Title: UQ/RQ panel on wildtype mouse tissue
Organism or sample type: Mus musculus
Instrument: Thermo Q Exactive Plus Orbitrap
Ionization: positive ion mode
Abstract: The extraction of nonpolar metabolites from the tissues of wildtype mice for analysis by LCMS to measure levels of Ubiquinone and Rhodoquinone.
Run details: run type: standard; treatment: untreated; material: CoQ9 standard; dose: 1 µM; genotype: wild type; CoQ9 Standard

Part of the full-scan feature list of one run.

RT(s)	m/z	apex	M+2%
463	838.616	1.6e4	-
463	796.651	1.6e4	-
464	774.586	1.6e4	-
465	635.454	1.9e4	-
465	688.530	1.8e4	-
466	683.424	1.8e4	-
467	835.575	2.7e4	-
467	963.725	2.2e4	-
467	954.723	2.1e4	-
467	861.617	2.0e4	-
467	770.612	2.0e4	-
467	957.715	1.9e4	-
467	800.581	1.9e4	-
467	823.576	1.8e4	-
467	791.558	1.8e4	-
467	973.719	1.6e4	-
467	831.621	1.5e4	-
468	707.477	1.7e4	-
468	792.588	1.5e4	-
469	809.565	2.3e4	-
469	771.605	2.1e4	-
469	650.449	1.5e4	-
469	888.788	2.7e4	-
469	856.650	2.5e4	-
469	629.474	2.2e4	-
469	786.589	2.1e4	-
469	969.724	2.0e4	-
469	853.724	1.7e4	-
469	796.550	1.5e4	-
470	853.620	2.0e4	-
470	755.581	1.6e4	-
470	945.721	3.0e4	-
470	942.728	2.5e4	-
470	874.805	2.3e4	-
470	814.626	2.3e4	-
470	890.793	2.1e4	-
470	902.708	2.1e4	-
470	861.602	2.1e4	-
470	829.623	2.1e4	-
470	659.530	1.9e4	-
